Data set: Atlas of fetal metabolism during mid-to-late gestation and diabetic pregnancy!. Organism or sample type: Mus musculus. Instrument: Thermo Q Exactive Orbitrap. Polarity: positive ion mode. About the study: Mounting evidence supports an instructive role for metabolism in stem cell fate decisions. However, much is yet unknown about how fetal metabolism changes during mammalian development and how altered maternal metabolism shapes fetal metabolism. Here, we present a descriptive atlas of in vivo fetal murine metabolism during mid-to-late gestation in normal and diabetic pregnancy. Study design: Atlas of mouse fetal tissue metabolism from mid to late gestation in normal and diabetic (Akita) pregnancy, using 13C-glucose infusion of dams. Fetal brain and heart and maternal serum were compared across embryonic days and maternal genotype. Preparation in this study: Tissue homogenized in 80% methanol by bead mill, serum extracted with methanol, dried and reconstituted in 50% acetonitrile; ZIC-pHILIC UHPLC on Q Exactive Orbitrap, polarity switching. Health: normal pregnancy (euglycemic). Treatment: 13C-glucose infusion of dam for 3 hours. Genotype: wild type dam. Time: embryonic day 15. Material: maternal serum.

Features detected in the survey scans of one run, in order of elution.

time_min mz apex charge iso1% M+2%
9.81 471.005 1.5e6 1 16 15
9.81 102.054 1.3e6 - - -
9.81 132.065 8.9e5 - - -
9.81 722.067 6.3e5 1 34 14
9.81 293.965 5.2e5 - - -
9.81 247.092 5.1e5 - - -
9.86 293.084 1.3e7 - - -
9.86 293.089 1.2e7 - - -
9.86 293.230 4.3e6 1 11 -
9.86 293.036 1.8e6 - - -
9.86 293.070 1.6e6 - - -
10.03 315.078 1.4e7 1 11 2
10.03 203.150 5.0e6 1 8 -
10.03 331.053 6.0e5 - - -
10.19 100.112 3.0e6 1 7 -
10.30 100.112 3.0e6 1 7 -
10.42 309.092 6.3e5 1 10 -
10.47 248.021 8.0e5 - - -
10.70 189.159 1.7e6 1 10 -
10.70 315.079 8.3e5 1 11 2
10.81 215.015 7.7e6 1 25 16
10.81 210.060 5.1e6 1 25 14
10.81 230.989 7.2e5 1 24 13
10.81 407.042 6.4e5 - - -
10.81 193.034 5.1e5 1 24 14
10.86 191.138 1.4e6 1 8 1
10.97 133.097 9.7e6 1 0 2
10.97 116.071 2.3e6 1 7 2
10.97 115.087 8.8e5 - - -
10.97 134.100 7.8e5 - - -
11.43 161.128 6.8e6 1 8 -
12.02 137.071 1.6e6 1 7 -
12.07 147.107 9.0e5 - - -
12.07 147.066 7.3e5 1 11 -
12.07 147.161 6.2e5 1 7 -
12.13 147.112 1.3e8 1 7 -
12.13 130.086 9.4e6 1 0 -
12.13 293.217 6.4e6 1 13 1
12.13 169.094 3.1e6 - - -
12.13 358.199 2.1e6 1 14 4
12.13 148.109 9.7e5 1 7 -
12.13 315.199 9.5e5 1 13 -
12.13 191.102 9.4e5 1 10 -
12.13 84.081 5.4e5 1 6 -
12.18 212.094 5.2e6 - - -
12.18 147.092 9.9e5 1 6 -
12.18 131.089 7.3e5 1 3 -
12.18 147.159 6.8e5 1 7 -
12.23 147.130 5.3e5 1 20 -
12.46 175.118 4.1e7 - - -
12.62 176.122 4.7e6 1 9 2
12.62 197.100 9.9e5 1 9 -
12.62 349.229 8.7e5 1 15 3
12.62 176.116 7.6e5 1 10 -
12.62 175.143 5.6e5 1 9 -
12.62 175.056 5.3e5 1 8 -
13.08 189.134 1.3e7 1 8 -
16.24 168.946 9.4e5 - - -
16.63 128.992 7.5e5 - - -
16.63 128.938 6.5e5 - - -
16.69 128.953 8.0e7 1 1 1
16.69 168.945 4.3e7 1 1 1
16.69 234.917 2.4e7 1 2 1
16.69 296.917 1.6e7 1 4 2
16.69 274.909 1.3e7 1 2 2
16.69 318.899 1.2e7 1 3 2
16.69 380.899 9.1e6 1 5 3
16.69 526.881 7.1e6 1 7 4
16.69 274.935 6.2e6 1 3 2
16.69 358.917 6.1e6 1 4 2
16.69 212.935 5.8e6 1 2 -
16.69 340.881 5.4e6 1 3 2
16.69 402.881 4.6e6 1 5 2
16.69 548.863 4.3e6 1 7 3
16.69 464.881 4.2e6 1 7 4
16.69 252.927 3.5e6 1 2 2
16.69 486.863 3.4e6 1 6 3
16.69 632.845 3.3e6 1 10 3
16.69 106.972 3.3e6 1 2 -
16.69 610.863 2.9e6 1 8 6
16.69 716.827 2.7e6 1 11 4
16.69 380.873 2.6e6 1 4 2
16.69 442.899 2.5e6 1 5 3
16.69 424.863 2.4e6 1 5 2
16.69 570.845 2.1e6 1 8 3
16.69 694.845 2.0e6 1 10 8
16.69 800.809 1.7e6 1 13 7
16.69 446.845 1.6e6 1 6 -
16.69 654.827 1.6e6 1 8 5
16.69 778.827 1.2e6 1 11 6
16.69 884.792 1.1e6 1 15 6
16.69 508.845 1.1e6 1 5 -
16.69 208.938 9.5e5 - - -
16.69 738.809 9.3e5 1 11 -
16.69 592.827 7.9e5 - - -
16.69 674.836 7.7e5 1 11 -
16.69 676.809 7.2e5 1 10 -
16.69 621.854 7.2e5 1 12 -
16.69 590.854 7.0e5 1 10 -
16.69 663.845 6.6e5 1 15 -
16.69 968.773 5.9e5 - - -
16.69 118.086 5.7e5 - - -
16.69 862.810 5.6e5 1 14 -
16.69 705.836 5.5e5 1 13 -
16.69 530.827 5.5e5 - - -
16.69 552.809 5.4e5 - - -
16.69 822.791 5.4e5 1 19 -
16.69 579.863 5.3e5 - - -
16.69 486.838 5.2e5 1 6 -
16.69 758.818 5.1e5 1 9 -
16.74 128.937 8.8e5 - - -
16.79 648.819 5.4e5 - - -
16.79 128.914 5.0e5 - - -
16.79 128.968 5.0e5 - - -
16.84 250.891 4.9e6 - - -
16.84 312.891 2.9e6 1 4 6
16.84 290.883 2.4e6 1 2 6
16.84 334.873 2.2e6 - - -
16.84 396.873 1.6e6 1 5 7
16.84 228.909 1.6e6 - - -
16.84 542.855 1.4e6 1 7 7
16.84 356.854 9.9e5 - - -
16.84 374.891 8.6e5 - - -
16.84 564.837 7.3e5 - - -
16.84 480.855 7.2e5 - - -
16.84 418.855 7.0e5 - - -
16.84 268.901 6.7e5 - - -
16.84 458.873 5.3e5 - - -
16.90 144.927 2.6e7 1 1 8
16.90 184.919 8.9e6 1 1 7
16.90 306.857 1.0e6 - - -
16.90 290.909 9.4e5 - - -
16.90 350.847 8.6e5 - - -
16.90 412.847 7.1e5 - - -
16.90 558.829 6.6e5 - - -
16.95 200.893 5.4e6 1 1 15
16.95 266.865 2.8e6 - - -
16.95 328.865 1.4e6 - - -
16.95 244.883 1.0e6 - - -
16.95 122.945 9.2e5 - - -
16.95 306.883 8.1e5 - - -
16.95 322.831 5.9e5 - - -
16.95 428.821 5.9e5 - - -
16.95 366.820 5.7e5 - - -
16.95 574.803 5.1e5 - - -
17.01 160.901 2.1e7 1 1 14
17.01 176.875 1.3e7 1 2 43
17.01 282.838 2.1e6 - - -
17.01 344.839 1.2e6 1 3 23
17.01 444.794 6.1e5 - - -
17.01 382.794 5.0e5 - - -
17.06 216.867 3.1e6 1 1 22
17.06 78.956 2.6e6 - - -
17.06 260.857 2.1e6 1 2 21
17.06 298.812 2.0e6 1 2 27
17.06 360.812 1.2e6 1 4 29
17.06 322.857 1.1e6 1 4 21
17.06 460.768 5.8e5 - - -
17.06 422.813 5.2e5 - - -
17.12 176.875 2.5e7 1 1 22
17.12 94.930 8.3e6 - - -
17.12 276.831 3.0e6 1 2 28
17.12 138.919 2.2e6 1 1 16
17.12 338.831 1.7e6 1 3 28
17.12 376.786 1.5e6 1 3 32
17.12 232.841 1.5e6 - - -
17.12 96.928 1.3e6 - - -
17.12 314.786 1.2e6 - - -
17.12 438.787 8.1e5 1 6 38
17.12 238.875 7.6e5 1 3 20
17.12 476.742 5.7e5 1 5 44
17.17 250.050 1.2e6 1 8 8
17.29 94.930 3.6e6 - - -
22.85 234.076 5.8e5 1 6 -
22.91 276.195 9.2e5 1 18 -
23.13 202.180 5.8e5 1 11 -
